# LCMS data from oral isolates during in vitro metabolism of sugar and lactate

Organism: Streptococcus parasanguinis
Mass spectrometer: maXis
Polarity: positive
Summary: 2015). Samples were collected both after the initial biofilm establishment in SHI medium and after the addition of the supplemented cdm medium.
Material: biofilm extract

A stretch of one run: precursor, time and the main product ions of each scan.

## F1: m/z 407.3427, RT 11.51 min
strong (>30%): 184.0742 407.3412 264.2693
medium (5-30%): 363.2946 367.2332 185.0800 368.2448 335.7666 137.1350 262.2578

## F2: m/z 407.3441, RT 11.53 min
strong (>30%): 407.3429 184.0725 264.2681
medium (5-30%): 398.3449 398.8481 185.0762 300.2205 191.1805 153.1352 399.3435

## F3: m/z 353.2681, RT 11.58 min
strong (>30%): 353.2664
medium (5-30%): 141.1350 351.2509 336.2897 257.1712 312.7380 251.2030 137.1001 317.2946 219.1749

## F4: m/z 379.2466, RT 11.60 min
strong (>30%): 379.2460
medium (5-30%): 331.2201 339.2339 341.2112 177.0489 195.0549 349.0083 377.2218 162.9490 313.2102

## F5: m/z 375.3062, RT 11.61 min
strong (>30%): 375.3111 373.2104 300.0963 326.9491 170.1036 348.9897 336.2080 177.0516 355.2712 311.1985

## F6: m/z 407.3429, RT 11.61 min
strong (>30%): 184.0730 264.2688 407.3423
medium (5-30%): 265.2714 250.2639 124.9944 145.0943 280.2801 405.2729 252.2703

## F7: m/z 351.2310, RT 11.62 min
strong (>30%): 351.2296
medium (5-30%): 309.2171 349.1799 317.2897
weak (<5%): 329.2561 181.1263 223.1525 194.1525 285.1790 181.0914

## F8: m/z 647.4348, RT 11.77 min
strong (>30%): 343.1943 361.2029
medium (5-30%): 344.1917 644.0110 302.1132 346.2403 283.2768 323.2138 265.2832 304.0430

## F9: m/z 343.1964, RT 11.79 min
strong (>30%): 343.1960
medium (5-30%): 341.2149 317.1458 301.1488 119.0200 137.0302 194.0611 305.2596 135.1172 195.0716

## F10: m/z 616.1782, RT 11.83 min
strong (>30%): 616.1765 557.1626
medium (5-30%): 498.1466 613.4161 559.1671 596.3295 295.1318 557.0125 180.0939 553.1489

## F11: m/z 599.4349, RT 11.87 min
strong (>30%): 337.2056 319.1946
medium (5-30%): 338.2101 286.3114 320.2004 321.2050 317.2398 355.2158 322.1949 265.2568

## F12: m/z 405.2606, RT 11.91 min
strong (>30%): 337.2706
medium (5-30%): 338.2754 339.2778 339.3128 265.2527 319.2016 403.2299 199.1422 116.0574 207.2067

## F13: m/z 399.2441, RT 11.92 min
strong (>30%): 399.2427 161.0793 339.2142
medium (5-30%): 371.2539 337.2002 230.2517 381.2317 189.0807 320.2007 384.3046

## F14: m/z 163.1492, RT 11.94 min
strong (>30%): 135.1039 134.0964 149.1194 161.1037
medium (5-30%): 91.0495 148.1159 146.0860 115.0584 161.0769 105.0439

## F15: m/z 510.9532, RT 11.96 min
strong (>30%): 510.9517 347.2938
medium (5-30%): 366.2677 367.2699 384.2742 356.3032 354.2747 369.2109 347.7957 368.2731

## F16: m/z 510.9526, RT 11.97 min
strong (>30%): 510.9504 369.2069 347.2954 366.2707
medium (5-30%): 347.7986 356.7939 384.2812 356.3033 311.2988 375.2190

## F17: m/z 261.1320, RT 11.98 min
strong (>30%): 261.1312
medium (5-30%): 245.2175 247.1160 150.1038 203.1305 234.1875 259.1985 136.1091
weak (<5%): 259.0960 233.1288

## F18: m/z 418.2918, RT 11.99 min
strong (>30%): 350.3027 351.3055
medium (5-30%): 352.3101 209.9142 416.2840 379.2110 370.2158 105.0765 375.8010 256.0266

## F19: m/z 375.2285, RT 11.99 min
strong (>30%): 375.2266
medium (5-30%): 356.2919 189.1739 337.2559 320.2257 206.0856 373.3046 160.9506 373.2123 205.9882

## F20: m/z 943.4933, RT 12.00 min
strong (>30%): 616.1742 617.1784
medium (5-30%): 618.1757 619.1870 614.1837 634.1835 615.1771 562.2803 632.1689
weak (<5%): 489.2959

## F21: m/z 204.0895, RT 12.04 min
strong (>30%): 204.0868
medium (5-30%): 128.1453 148.1116 145.9258 184.1411 149.1154 140.1471 128.9477 175.1277 187.1210

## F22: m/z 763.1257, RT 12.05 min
strong (>30%): 393.0562 172.1157
medium (5-30%): 394.0578 395.0520 116.0532 204.0859
weak (<5%): 173.1181

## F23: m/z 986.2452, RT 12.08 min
strong (>30%): 616.1738 617.1783
medium (5-30%): 386.2383 897.2869 617.4541 326.2690 618.1788 295.0974 369.2474 259.0446

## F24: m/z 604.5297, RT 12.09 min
strong (>30%): 604.5264
medium (5-30%): 601.4877 282.2807 324.2575 178.1283 323.2551 325.2204 203.1135 565.2244 226.9560

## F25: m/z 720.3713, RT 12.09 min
strong (>30%): 393.0543 184.0742 172.1158 395.0513
medium (5-30%): 116.0550 350.3026 394.0577 311.8728 717.5933 575.5513

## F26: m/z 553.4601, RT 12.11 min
strong (>30%): 553.4567
medium (5-30%): 390.7534 550.6312 163.8979 327.3053 533.2036 550.3158 245.1427 252.2512 264.2696

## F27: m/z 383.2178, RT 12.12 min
strong (>30%): 383.2160 172.1158 173.1180
medium (5-30%): 116.0536 174.1091 91.0571
weak (<5%): 322.2876 313.2062 198.9486 381.3270

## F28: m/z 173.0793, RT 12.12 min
strong (>30%): 173.0799
medium (5-30%): 130.9670 135.1172 151.9381 171.1199 120.0818 116.0661 166.0271 154.9729 147.9900

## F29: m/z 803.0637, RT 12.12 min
strong (>30%): 184.0741 172.1162 432.9903
medium (5-30%): 441.1291 434.9959 383.2085 799.6683 174.1102 433.9953 439.1337

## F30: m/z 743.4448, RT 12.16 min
strong (>30%): 383.2161 172.1152
medium (5-30%): 384.2276 117.0549 184.0706 174.1150 385.2160 603.5295 339.2909 383.2715

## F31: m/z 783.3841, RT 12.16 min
strong (>30%): 184.0734 423.1527 172.1157
medium (5-30%): 156.1417 425.1487 424.3336 426.1620 719.5720 313.1531 441.1244

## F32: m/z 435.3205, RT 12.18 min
strong (>30%): 435.3201
medium (5-30%): 412.8356 363.0669 397.2410 245.1582 351.2275 145.0199 133.0982 362.8811 415.3099

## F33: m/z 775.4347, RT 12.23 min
strong (>30%): 399.2115
medium (5-30%): 400.2117 401.2110 775.4332
weak (<5%): 184.0732

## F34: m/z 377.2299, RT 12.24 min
strong (>30%): 156.1365
medium (5-30%): 157.1413 365.1477 278.1050 347.2144 375.3606 362.3428 375.2471 375.2925 228.1959

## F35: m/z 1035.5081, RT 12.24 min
strong (>30%): 399.2115
medium (5-30%): 400.2129 401.2094 402.3378 402.2117 397.2310 605.5121 616.1586 123.0307 777.5811

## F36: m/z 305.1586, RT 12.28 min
strong (>30%): 305.1566
medium (5-30%): 289.2532 165.1231 303.1862 215.1714 211.1674 238.9072 175.1446 220.8780 212.0388

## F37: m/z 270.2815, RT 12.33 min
strong (>30%): 270.2798
medium (5-30%): 240.1670 134.9981 132.9857 158.9547 117.0717 185.1282 251.1397 231.1699 107.9954

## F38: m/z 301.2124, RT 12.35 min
strong (>30%): 301.2100
medium (5-30%): 258.2503 257.2508 240.2400 163.1140 95.0830 222.2318 133.0959 299.1248 166.9875

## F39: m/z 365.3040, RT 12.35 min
strong (>30%): 365.3018
weak (<5%): 253.1654 309.2085 349.7892 257.1550 123.1013 363.1729 327.2224 229.0777 184.0736

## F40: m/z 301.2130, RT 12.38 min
strong (>30%): 301.2095
medium (5-30%): 240.2398 258.2512 188.1706 252.8741 245.1862 299.1659 186.1015 282.2858 165.9834

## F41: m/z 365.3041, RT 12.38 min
strong (>30%): 365.3009
medium (5-30%): 195.0158 327.0927 234.8944 273.2576 309.1932 184.0682 327.2294 323.2922 276.1239

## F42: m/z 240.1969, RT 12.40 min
strong (>30%): 240.1944
medium (5-30%): 223.1851 181.1583 121.1002 112.1186 109.1047 134.0873 133.0798 184.1006 107.0873

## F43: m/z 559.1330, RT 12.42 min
strong (>30%): 559.1296
medium (5-30%): 135.9999 265.2731 165.1614 520.5010 173.0700 353.0573 347.1588 173.1355 346.2769

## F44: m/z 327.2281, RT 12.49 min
strong (>30%): 327.2268
medium (5-30%): 284.2982 266.2578 286.3076 122.1075 287.3168 294.2227 302.1300 247.2377 279.9933

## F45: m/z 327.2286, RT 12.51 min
strong (>30%): 327.2272
medium (5-30%): 286.3091 248.2400 266.2590 261.1371 139.1136
weak (<5%): 198.1996 322.2194 164.1475 284.2653

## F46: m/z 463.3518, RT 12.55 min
strong (>30%): 463.3505
medium (5-30%): 399.1932 172.1197 251.0766 119.0893 430.7738 310.3121 280.1733 395.2160 240.2718

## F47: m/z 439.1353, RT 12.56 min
strong (>30%): 172.1160 399.1940 310.3076 400.2008
medium (5-30%): 173.1202 427.8422 116.0517 401.2048 418.8217 140.1485

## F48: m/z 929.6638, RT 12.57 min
strong (>30%): 172.1158 399.1927 400.1997
medium (5-30%): 116.0528 553.4480 173.1163 551.5444 401.1854 174.9525 117.0548

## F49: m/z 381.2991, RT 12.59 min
strong (>30%): 381.2968
medium (5-30%): 172.1149 332.1406 191.0234 309.2144
weak (<5%): 121.1024 362.8033 109.0985 203.1447 174.1139

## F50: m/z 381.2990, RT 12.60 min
strong (>30%): 381.2971
medium (5-30%): 379.3162 102.9534 223.2833 109.1005 181.0084 297.1462 359.2545
weak (<5%): 168.9504 109.1151

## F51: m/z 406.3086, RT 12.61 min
strong (>30%): 184.0729 264.2674
medium (5-30%): 406.3111 265.2698 398.8515 398.3432 185.0782 243.0129 356.7935 124.9976

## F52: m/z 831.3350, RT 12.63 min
strong (>30%): 439.1334 441.1296 172.1145
medium (5-30%): 440.1355 184.0730 442.1340 116.0533 140.1449 382.0625 652.5964

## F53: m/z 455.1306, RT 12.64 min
strong (>30%): 415.1862 416.1910
medium (5-30%): 172.1157 116.0501 417.1812 184.0723 352.0972 156.1430 453.4245 144.1011

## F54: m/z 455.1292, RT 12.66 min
strong (>30%): 415.1886 156.1386 416.1855
medium (5-30%): 172.1151 455.1325 417.1868 453.5182 288.0565 199.1284 414.2888

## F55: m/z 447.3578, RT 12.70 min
strong (>30%): 447.3557
medium (5-30%): 282.2751 166.0899
weak (<5%): 184.0764 172.1159 426.3151 427.8340 243.0719 381.2951 404.1039

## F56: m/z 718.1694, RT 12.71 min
strong (>30%): 184.0741 363.9155 438.2965
medium (5-30%): 525.3547 325.2166 554.8679 621.4072 703.5743 383.2547 467.3101

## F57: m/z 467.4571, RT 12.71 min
strong (>30%): 467.4578
medium (5-30%): 311.2930 157.1737 451.2694 465.3364 128.1446 88.0234 444.3534 426.8672 215.9166

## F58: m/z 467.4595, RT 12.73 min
strong (>30%): 467.4562
medium (5-30%): 311.2928 312.3005 465.4284 201.1945 465.3423 464.4182 185.1987 129.1491 183.1866

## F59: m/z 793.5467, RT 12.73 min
strong (>30%): 725.5566 726.5607 666.4847 542.4883 793.5511
medium (5-30%): 543.5042 421.3407 226.9532 667.4910 185.0765

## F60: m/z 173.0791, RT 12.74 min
strong (>30%): 173.0789
medium (5-30%): 159.1003 161.1148 153.1302 163.2082

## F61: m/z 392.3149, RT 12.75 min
strong (>30%): 392.3121
medium (5-30%): 264.2641 310.3094 172.1158 371.2633 184.0698 265.2773 266.2758 380.7833 105.0683

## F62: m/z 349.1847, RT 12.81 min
strong (>30%): 184.0742 264.2661 349.1827
medium (5-30%): 256.2645 347.1626 98.9900 265.2689 125.0054 229.1169 184.2087

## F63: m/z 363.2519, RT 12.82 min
strong (>30%): 363.2517
medium (5-30%): 226.9609 251.1260 158.9631
weak (<5%): 305.2517 156.1321 139.0008 168.9893 184.0737 361.3096

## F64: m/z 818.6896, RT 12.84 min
strong (>30%): 184.0732
medium (5-30%): 815.6940 814.6919 185.0770 816.7004 124.9998 818.6829 150.1258
weak (<5%): 186.0782

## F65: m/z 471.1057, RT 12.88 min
strong (>30%): 471.1035 172.1151
medium (5-30%): 116.0517 226.0308 469.3279 178.9767 265.9612 469.4594 371.7609 241.0471

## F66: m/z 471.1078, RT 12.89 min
strong (>30%): 471.1054 172.1167
medium (5-30%): 116.0533
weak (<5%): 128.1410 173.1180 174.1095 286.0420 158.9699 268.0185 117.0568

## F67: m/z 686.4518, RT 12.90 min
strong (>30%): 686.4510
medium (5-30%): 184.0736 684.4405 683.9943 387.9226 329.2384 647.4678 341.3217 150.1270 684.6075

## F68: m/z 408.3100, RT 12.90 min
strong (>30%): 172.1166 204.0880
medium (5-30%): 184.0735 116.0536 173.1177 408.3087 264.2658 205.0886 174.1105
weak (<5%): 398.8377

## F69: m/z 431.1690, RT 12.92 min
strong (>30%): 431.1657 227.0774 172.1156
medium (5-30%): 229.0708 228.0794 245.0871 116.0527
weak (<5%): 120.0840 173.1177

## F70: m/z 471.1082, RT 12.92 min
strong (>30%): 471.1048 431.1672 172.1150
medium (5-30%): 432.1759 469.4699 227.0770 116.0529 336.9200 469.3082 433.1631

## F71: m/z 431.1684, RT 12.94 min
strong (>30%): 227.0777 431.1652 172.1150
medium (5-30%): 228.0800 116.0532 204.0868 245.0854 230.0761 226.9510

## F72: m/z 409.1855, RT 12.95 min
strong (>30%): 172.1151 204.0883
medium (5-30%): 173.1187 116.0531 264.2679 184.0726 185.0753 174.1125 265.2682 125.0018

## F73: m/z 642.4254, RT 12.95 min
strong (>30%): 642.4226
medium (5-30%): 639.3978 226.9593 640.3976 236.0594 473.0919 611.8942 640.5557 210.1192 625.7959

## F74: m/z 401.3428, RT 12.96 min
strong (>30%): 401.3401
medium (5-30%): 184.0734 175.1093 389.2461 147.1198 303.1623 157.1010 171.1157 367.9984 385.3281

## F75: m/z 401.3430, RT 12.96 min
strong (>30%): 401.3424
medium (5-30%): 175.1117 157.1010 211.1470 365.3174 293.1558 123.1155 173.1360 160.0810 91.0553

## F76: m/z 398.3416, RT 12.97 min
strong (>30%): 264.2660 378.0009 135.0063 132.0992 378.3361 185.0747 145.1136 371.2546 173.1267 213.1650

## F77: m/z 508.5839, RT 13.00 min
strong (>30%): 508.5809 506.2281
medium (5-30%): 471.1086 506.4732 137.0713 337.1280 506.5461 236.9885 340.2926 138.9048

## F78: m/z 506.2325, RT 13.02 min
strong (>30%): 504.4475 506.2251 503.4411
medium (5-30%): 340.2558 503.7792 463.2980 186.1016 148.1183 274.1170 172.1184

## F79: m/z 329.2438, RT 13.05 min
strong (>30%): 329.2421
medium (5-30%): 286.2815 311.3142 304.2879 287.2895 327.3567 313.1851 186.2266 311.1562 136.1231

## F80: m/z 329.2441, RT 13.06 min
strong (>30%): 329.2429
medium (5-30%): 286.2813 327.3349 267.2688 327.1938 135.0005 285.2799 151.1443 207.1038 158.9623

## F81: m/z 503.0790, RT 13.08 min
strong (>30%): 172.1162
medium (5-30%): 503.0757 116.0532 461.3401 501.3431 174.1093 439.1219 463.3479 500.5168 190.8804

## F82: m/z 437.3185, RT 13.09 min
strong (>30%): 437.3174
medium (5-30%): 435.3555 310.3144 338.3571 435.3102 248.1113 173.0938 187.1511 223.1437 383.8136

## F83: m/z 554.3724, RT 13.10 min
strong (>30%): 554.3715 551.6311
medium (5-30%): 552.4208 552.6333 489.4107 522.2693 421.9269 551.5484 404.3918 352.8968

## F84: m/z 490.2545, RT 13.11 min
strong (>30%): 490.2538 487.1175
medium (5-30%): 449.3411 361.1011 488.4202 226.9539 150.1270 488.1218 488.3817 118.0495

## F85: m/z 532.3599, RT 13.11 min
strong (>30%): 532.3561
medium (5-30%): 530.4647 530.4247 329.2469 221.1209 374.3066 492.3493 226.9533 475.3716 521.3467

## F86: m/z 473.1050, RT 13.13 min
strong (>30%): 471.1036 473.1044 172.1160 270.9781
medium (5-30%): 200.9481 116.0532 471.2530 471.3313 126.1251 174.1113

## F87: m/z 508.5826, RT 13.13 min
strong (>30%): 508.5803
medium (5-30%): 506.4696 256.2953 172.1146 505.4566 261.2374 395.8849 295.1868 135.0052 492.5437

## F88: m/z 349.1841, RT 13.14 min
strong (>30%): 349.1824
medium (5-30%): 184.0727 329.2493 135.1173 347.3152 311.2935 175.0343 264.2625 347.1891 214.9966

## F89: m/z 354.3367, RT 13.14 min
strong (>30%): 354.3373
medium (5-30%): 184.0755 265.2704 352.3558 313.2876 226.9594
weak (<5%): 161.1075 264.2638 215.9578 256.2678

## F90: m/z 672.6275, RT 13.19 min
strong (>30%): 672.6251 184.0729 669.4125 669.9296 150.1250
medium (5-30%): 217.1041 670.6173 466.1113 162.0508 362.9379

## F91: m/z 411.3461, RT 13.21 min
strong (>30%): 411.3419
medium (5-30%): 246.1314 173.0753 409.1681 129.9940 409.2003 372.3170 296.3295 322.0089 135.0038

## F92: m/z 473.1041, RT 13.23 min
strong (>30%): 473.1002 471.1075 270.9763
medium (5-30%): 116.0524 135.0030 172.1143 471.3380 200.9522 417.2439 470.4708

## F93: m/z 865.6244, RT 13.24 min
strong (>30%): 495.2985 393.2954 865.6226 494.5657 496.3050
medium (5-30%): 394.3038 477.3222 698.5188 369.2668 217.1055

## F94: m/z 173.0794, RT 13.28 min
strong (>30%): 173.0781
medium (5-30%): 134.0989 156.0848 159.1036 135.1010

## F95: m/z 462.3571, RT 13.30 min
strong (>30%): 462.3540
weak (<5%): 460.3417 443.3137 415.1926 116.0533 394.2983 319.2640 134.9998 445.4533 442.8026

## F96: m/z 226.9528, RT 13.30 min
strong (>30%): 158.9673 184.2034 98.9623 109.0985 116.9731 211.1242 97.1003 147.0691 210.1047 156.9414

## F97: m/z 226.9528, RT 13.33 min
strong (>30%): 158.9659 184.2077 185.1067 97.1023 149.1302 93.0717 214.1366 211.1185 143.9603 167.1729

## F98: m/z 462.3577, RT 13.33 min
strong (>30%): 260.9446 150.1251 192.0895 460.3192 270.3196 151.1298 193.1889 459.3372 200.9497 393.3230

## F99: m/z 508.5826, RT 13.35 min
strong (>30%): 508.5810
medium (5-30%): 506.4702 505.4666 256.2981 481.3256 243.2891 151.1296 506.3357 310.9245 442.1368

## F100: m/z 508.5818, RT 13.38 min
strong (>30%): 508.5814
medium (5-30%): 158.9671 270.3139 150.1277 506.5880 309.0531
weak (<5%): 116.0510 284.3358 256.2987 374.9673
